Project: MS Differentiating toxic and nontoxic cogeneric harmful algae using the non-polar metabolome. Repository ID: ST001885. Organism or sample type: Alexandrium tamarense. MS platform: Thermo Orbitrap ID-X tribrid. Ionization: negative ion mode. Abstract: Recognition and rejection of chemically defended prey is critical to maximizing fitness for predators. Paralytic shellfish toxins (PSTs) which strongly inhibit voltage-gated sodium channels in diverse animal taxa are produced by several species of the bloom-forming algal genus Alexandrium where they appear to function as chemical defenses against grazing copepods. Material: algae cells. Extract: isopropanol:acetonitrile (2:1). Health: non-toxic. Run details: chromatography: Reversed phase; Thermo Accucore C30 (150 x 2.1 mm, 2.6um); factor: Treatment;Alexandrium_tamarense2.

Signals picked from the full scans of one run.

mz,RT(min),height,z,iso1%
1183.909,3.39,1.2e5,1,99
156.981,3.39,1.1e5,-,-
192.989,3.39,1.1e5,-,-
827.786,3.40,5.1e5,1,49
686.477,3.40,4.6e5,-,-
652.479,3.40,4.2e5,1,49
949.535,3.40,4.1e5,1,67
509.395,3.40,2.8e5,1,31
675.484,3.40,2.4e5,-,-
159.975,3.40,2.4e5,-,-
623.435,3.40,1.4e5,-,-
726.503,3.40,1.3e5,-,-
1006.578,3.40,1.3e5,-,-
773.500,3.41,5.2e5,1,53
791.543,3.41,3.3e5,1,42
458.397,3.41,2.6e5,1,26
676.448,3.41,2.0e5,1,40
688.473,3.41,1.5e5,-,-
609.473,3.41,1.5e5,1,44
871.519,3.41,1.5e5,1,58
291.008,3.41,1.3e5,-,-
621.546,3.41,1.2e5,-,-
792.563,3.41,1.1e5,-,-
1047.893,3.41,1.1e5,-,-
1566.967,3.41,1.1e5,-,-
641.455,3.41,1.0e5,-,-
1010.854,3.42,4.3e5,1,60
878.600,3.42,3.9e5,1,53
805.559,3.42,2.2e5,-,-
583.413,3.42,1.1e5,-,-
664.516,3.43,5.1e5,1,31
680.430,3.43,4.3e5,1,46
744.482,3.43,3.4e5,1,32
565.520,3.43,3.0e5,1,40
683.420,3.43,2.7e5,1,55
725.500,3.43,2.5e5,-,-
595.530,3.43,1.9e5,1,40
627.484,3.43,1.9e5,-,-
634.424,3.43,1.7e5,1,38
467.411,3.43,1.5e5,-,-
670.401,3.43,1.3e5,-,-
818.579,3.44,6.3e5,1,54
602.446,3.44,4.5e5,-,-
933.502,3.44,2.9e5,1,54
453.395,3.44,2.4e5,-,-
299.099,3.44,2.1e5,-,-
792.527,3.44,1.9e5,1,68
533.389,3.44,1.7e5,-,-
170.833,3.44,1.7e5,-,-
172.830,3.44,1.4e5,-,-
888.571,3.44,1.4e5,-,-
822.537,3.44,1.3e5,1,72
676.487,3.44,1.1e5,-,-
509.495,3.44,1.1e5,-,-
863.591,3.44,1.0e5,-,-
743.487,3.45,4.0e5,-,-
813.516,3.45,3.9e5,1,62
769.562,3.45,2.7e5,-,-
579.535,3.45,2.5e5,1,30
677.500,3.45,1.6e5,-,-
231.932,3.45,1.4e5,-,-
493.427,3.45,1.4e5,-,-
869.542,3.46,5.4e5,1,59
697.449,3.46,2.9e5,1,68
868.595,3.46,2.7e5,1,57
686.500,3.46,2.2e5,1,51
1079.287,3.46,2.0e5,-,-
1632.006,3.47,5.5e5,1,89
677.442,3.47,1.6e5,-,-
1380.938,3.47,1.2e5,-,-
578.523,3.47,1.1e5,-,-
1602.059,3.48,2.9e5,1,86
1614.026,3.48,2.0e5,1,122
577.520,3.48,1.8e5,-,-
1618.056,3.48,1.4e5,1,122
673.468,3.49,2.0e5,-,-
771.546,3.49,1.9e5,-,-
759.491,3.49,1.8e5,-,-
870.561,3.49,1.5e5,-,-
1001.550,3.49,1.1e5,-,-
1765.951,3.49,1.1e5,-,-
173.435,3.50,2.2e5,-,-
1553.956,3.50,2.1e5,1,102
763.468,3.50,2.1e5,1,35
1600.044,3.50,1.5e5,1,104
813.481,3.51,3.6e5,1,55
730.475,3.51,3.5e5,1,53
1145.683,3.51,2.6e5,1,68
1003.564,3.51,2.3e5,-,-
841.511,3.51,2.0e5,-,-
1437.981,3.51,1.3e5,-,-
640.461,3.51,3.3e5,1,36
1438.984,3.51,1.9e5,1,42
1064.536,3.51,1.7e5,1,77
721.450,3.51,1.5e5,-,-
867.412,3.51,1.2e5,-,-
1632.072,3.51,1.1e5,1,153
628.461,3.52,3.3e5,1,31
745.517,3.52,2.8e5,1,30
809.509,3.52,1.8e5,1,51
1595.091,3.52,1.5e5,1,102
720.505,3.52,1.4e5,-,-
774.516,3.52,1.4e5,1,48
705.471,3.53,5.7e5,1,41
1366.976,3.53,5.7e5,1,73
849.585,3.53,4.3e5,1,39
1386.982,3.53,2.6e5,1,81
877.580,3.53,2.3e5,1,47
999.498,3.53,1.7e5,1,85
1557.990,3.53,1.6e5,1,64
1551.066,3.53,1.4e5,1,107
225.008,3.53,1.3e5,-,-
891.530,3.53,1.0e5,1,80
656.466,3.54,1.5e5,-,-
839.532,3.54,1.4e5,1,68
487.020,3.54,1.2e5,-,-
1625.101,3.55,2.8e5,1,91
794.542,3.55,2.6e5,1,34
1495.060,3.55,2.4e5,1,62
620.489,3.55,1.7e5,1,42
734.483,3.56,2.8e5,-,-
933.539,3.56,1.0e5,-,-
869.543,3.57,4.9e5,1,59
467.422,3.57,1.2e5,-,-
1075.633,3.57,1.1e5,-,-
654.477,3.57,1.1e5,-,-
1634.191,3.58,4.4e5,1,119
972.604,3.58,2.6e5,1,75
894.587,3.58,1.8e5,1,55
764.545,3.58,1.4e5,-,-
1651.117,3.58,1.0e5,1,113
1504.150,3.59,2.0e5,1,124
1764.235,3.59,1.9e5,1,127
813.480,3.59,1.0e5,-,-
984.599,3.60,2.4e5,-,-
766.524,3.60,1.6e5,1,51
842.561,3.61,2.9e5,1,43
1595.156,3.61,1.2e5,1,82
1725.199,3.62,1.1e5,1,93
734.483,3.63,2.2e5,1,51
653.442,3.63,1.5e5,1,55
669.495,3.63,4.2e5,1,36
837.498,3.63,3.6e5,1,45
905.544,3.63,2.4e5,1,60
863.600,3.63,1.3e5,-,-
727.516,3.64,5.3e5,1,55
633.429,3.64,4.4e5,1,41
697.449,3.64,4.2e5,1,37
691.479,3.64,2.6e5,1,46
869.558,3.64,2.3e5,-,-
759.483,3.64,1.8e5,1,34
659.445,3.64,1.0e5,1,55
719.511,3.65,3.4e5,1,50
804.584,3.65,3.3e5,1,52
696.542,3.65,2.9e5,1,34
662.500,3.65,1.9e5,1,45
649.468,3.65,1.9e5,-,-
653.500,3.65,1.6e5,-,-
825.531,3.65,1.4e5,-,-
826.534,3.65,1.3e5,-,-
660.461,3.65,1.3e5,-,-
733.484,3.65,1.1e5,-,-
986.504,3.66,4.6e5,1,33
1017.577,3.66,4.3e5,1,73
551.506,3.66,3.1e5,1,40
933.567,3.66,3.0e5,1,55
999.498,3.66,2.7e5,1,84
345.104,3.66,2.0e5,-,-
864.546,3.66,1.9e5,-,-
789.529,3.66,1.8e5,1,51
433.263,3.66,1.7e5,-,-
595.530,3.66,1.6e5,-,-
695.510,3.66,1.4e5,1,58
791.452,3.66,1.4e5,-,-
618.473,3.66,1.3e5,-,-
910.536,3.66,1.3e5,-,-
455.014,3.66,1.2e5,-,-
231.932,3.66,1.1e5,-,-
571.436,3.66,1.1e5,-,-
679.458,3.67,6.0e5,1,49
917.546,3.67,5.4e5,1,52
849.585,3.67,4.9e5,1,60
722.468,3.67,4.9e5,-,-
635.562,3.67,3.6e5,1,41
537.490,3.67,3.2e5,1,40
997.519,3.67,2.6e5,1,73
712.516,3.67,2.6e5,1,59
1259.702,3.67,2.2e5,1,61
508.483,3.67,2.1e5,-,-
786.529,3.67,2.0e5,1,41
647.453,3.67,1.9e5,-,-
792.540,3.67,1.5e5,-,-
609.546,3.67,1.4e5,-,-
725.500,3.67,1.3e5,1,65
1265.983,3.67,1.2e5,-,-
693.604,3.67,1.2e5,-,-
299.099,3.68,4.2e5,-,-
1249.801,3.68,2.4e5,1,98
565.520,3.68,2.2e5,-,-
455.422,3.68,2.2e5,-,-
643.494,3.68,2.0e5,-,-
815.531,3.68,1.7e5,1,63
644.497,3.68,1.4e5,-,-
467.422,3.68,1.4e5,-,-
425.400,3.68,1.2e5,-,-
773.499,3.68,1.1e5,-,-
897.589,3.69,3.3e5,1,60
861.546,3.69,3.3e5,1,49
293.176,3.69,3.1e5,1,18
637.468,3.69,2.7e5,1,39
984.679,3.69,2.2e5,1,56
735.465,3.69,2.0e5,-,-
795.522,3.69,1.9e5,-,-
729.471,3.69,1.7e5,-,-
621.546,3.69,1.4e5,-,-
621.521,3.69,1.4e5,-,-
769.527,3.69,1.1e5,-,-
801.516,3.69,1.1e5,-,-
745.526,3.69,1.1e5,-,-
609.437,3.69,1.0e5,-,-
693.429,3.70,6.0e5,1,46
770.498,3.70,5.7e5,1,50
746.469,3.70,4.3e5,-,-
847.569,3.70,4.2e5,1,61
879.596,3.70,3.7e5,-,-
913.498,3.70,3.5e5,1,61
1093.303,3.70,3.2e5,1,38
817.514,3.70,2.4e5,1,51
1361.919,3.70,1.6e5,1,133
902.637,3.70,1.4e5,-,-
291.008,3.70,1.1e5,-,-
845.542,3.71,5.7e5,1,52
411.221,3.71,5.5e5,-,-
823.569,3.71,4.5e5,1,49
758.498,3.71,4.0e5,1,34
159.975,3.71,2.0e5,-,-
720.448,3.71,1.7e5,1,68
749.515,3.71,1.4e5,1,77
969.756,3.71,1.3e5,1,57
811.498,3.71,1.3e5,-,-
579.535,3.71,1.3e5,1,48
750.529,3.71,1.1e5,-,-
686.500,3.72,5.0e5,1,41
813.480,3.72,2.8e5,-,-
865.514,3.72,1.9e5,1,42
664.516,3.72,1.6e5,1,53
311.296,3.72,1.5e5,-,-
405.017,3.72,1.3e5,-,-
323.013,3.72,1.2e5,-,-
616.461,3.72,1.1e5,-,-
694.498,3.72,1.1e5,-,-
650.500,3.72,1.0e5,-,-
746.506,3.73,4.3e5,1,48
686.477,3.73,2.1e5,1,48
968.684,3.73,2.1e5,1,67
1279.811,3.73,1.7e5,1,118
709.526,3.73,1.4e5,1,52
1161.636,3.73,1.2e5,1,65
259.002,3.73,1.1e5,-,-
695.526,3.74,3.0e5,1,46
1016.515,3.74,2.7e5,1,45
833.554,3.74,1.7e5,-,-
467.411,3.74,1.3e5,-,-
608.246,3.74,1.1e5,-,-
1239.652,3.75,4.1e5,1,63
715.500,3.75,4.0e5,1,47
789.516,3.75,2.0e5,1,55
693.495,3.75,1.9e5,-,-
507.443,3.75,1.5e5,-,-
861.498,3.75,1.3e5,1,64
815.453,3.75,1.3e5,-,-
933.539,3.75,1.3e5,-,-
831.472,3.75,1.1e5,-,-
387.026,3.75,1.0e5,-,-
693.471,3.75,3.6e5,1,40
842.579,3.75,2.7e5,1,50
794.488,3.75,2.0e5,-,-
1139.621,3.75,1.9e5,1,54
521.495,3.75,1.9e5,-,-
1009.611,3.75,1.5e5,1,54
812.478,3.75,1.4e5,-,-
1031.561,3.75,1.2e5,-,-
226.995,3.75,1.2e5,-,-
756.503,3.75,1.1e5,-,-
688.516,3.76,6.2e5,1,39
748.498,3.76,3.9e5,1,47
1027.583,3.76,1.4e5,-,-
887.514,3.76,1.3e5,-,-
907.635,3.76,1.1e5,-,-
649.516,3.76,1.0e5,-,-
776.545,3.77,2.7e5,1,43
816.519,3.77,2.1e5,1,40
649.468,3.77,2.1e5,1,42
634.505,3.77,1.9e5,1,60
859.667,3.77,1.8e5,1,57
767.453,3.77,1.6e5,-,-
439.416,3.77,1.4e5,-,-
481.427,3.77,1.4e5,-,-
670.482,3.77,1.4e5,-,-
391.001,3.77,1.2e5,-,-
647.537,3.77,1.2e5,-,-
1043.561,3.77,1.1e5,1,94
690.471,3.77,1.1e5,-,-
337.029,3.77,1.1e5,-,-
698.468,3.78,5.5e5,-,-
765.516,3.78,2.1e5,1,52
905.544,3.78,2.0e5,1,62
607.567,3.78,1.3e5,-,-
875.562,3.78,1.2e5,-,-
647.433,3.78,1.1e5,-,-
707.510,3.78,1.1e5,-,-
820.522,3.78,1.1e5,-,-
1759.192,3.79,1.1e5,1,126
1455.056,3.80,2.6e5,1,92
1897.245,3.80,1.8e5,1,86
1713.186,3.82,1.6e5,1,45
597.452,3.83,1.9e5,-,-
779.499,3.83,1.6e5,1,37
802.561,3.84,1.9e5,-,-
173.435,3.84,1.7e5,-,-
837.568,3.84,1.2e5,-,-
784.553,3.84,1.1e5,-,-
785.575,3.85,1.5e5,1,33
598.455,3.85,1.2e5,-,-
837.652,3.85,1.1e5,-,-
851.624,3.85,1.1e5,-,-
880.599,3.86,2.3e5,-,-
716.487,3.86,2.1e5,-,-
1519.089,3.86,1.9e5,1,133
1712.179,3.86,1.1e5,-,-
836.564,3.86,2.1e5,-,-
784.573,3.86,2.0e5,1,66
784.562,3.86,1.9e5,1,61
1607.172,3.87,6.5e5,1,118
1544.161,3.87,2.5e5,1,90
846.529,3.90,2.4e5,1,53
727.516,3.90,2.4e5,1,51
899.605,3.90,1.6e5,1,62
776.517,3.90,1.3e5,1,55
730.503,3.90,1.1e5,1,62
748.484,3.91,5.7e5,-,-
972.627,3.91,3.6e5,1,63
1365.950,3.91,3.3e5,1,100
875.562,3.91,2.1e5,1,55
1543.084,3.91,1.6e5,1,100
695.445,3.91,1.6e5,1,41
585.328,3.91,1.6e5,1,34
619.375,3.91,1.2e5,-,-
857.651,3.91,1.0e5,1,57
700.477,3.92,2.8e5,1,48
481.427,3.92,1.5e5,1,31
738.532,3.92,1.5e5,1,62
623.562,3.92,1.3e5,-,-
649.468,3.92,1.2e5,-,-
586.484,3.93,6.1e5,1,40
772.558,3.93,2.7e5,1,45
1043.561,3.93,2.3e5,1,82
819.451,3.93,1.4e5,1,65
811.475,3.93,1.3e5,-,-
825.531,3.93,1.2e5,1,66
669.450,3.94,3.1e5,1,52
622.460,3.94,2.9e5,1,35
1615.129,3.94,2.1e5,1,91
746.467,3.94,1.9e5,1,47
1203.954,3.94,1.9e5,1,75
469.402,3.94,1.6e5,-,-
1277.941,3.94,1.3e5,-,-
659.408,3.94,1.2e5,-,-
1624.115,3.94,1.2e5,1,82
736.493,3.94,1.2e5,1,36
871.558,3.95,2.6e5,1,46
969.508,3.95,2.3e5,-,-
638.500,3.95,2.1e5,1,47
1560.027,3.95,1.7e5,1,75
684.449,3.95,1.4e5,1,44
674.476,3.95,1.3e5,-,-
1123.664,3.95,1.1e5,1,86
1433.002,3.96,3.0e5,1,85
862.626,3.96,2.2e5,1,62
231.932,3.96,1.5e5,-,-
1654.053,3.96,1.2e5,1,62
1781.148,3.96,1.2e5,-,-
1632.072,3.97,4.0e5,1,118
851.508,3.97,1.6e5,1,85
915.457,3.97,1.3e5,1,72
929.525,3.97,1.1e5,1,59
996.658,3.98,4.9e5,1,58
1567.092,3.98,1.7e5,1,121
1459.018,3.98,1.2e5,-,-
505.011,3.98,1.1e5,-,-
635.562,3.98,1.1e5,-,-
745.541,3.98,4.2e5,1,50
1040.902,3.98,4.0e5,1,67
1239.972,3.98,3.5e5,1,70
1066.917,3.98,3.1e5,1,53
651.484,3.98,2.7e5,1,53
597.452,3.98,2.5e5,1,50
697.526,3.98,2.3e5,1,47
771.518,3.98,2.0e5,-,-
705.531,3.98,2.0e5,1,54
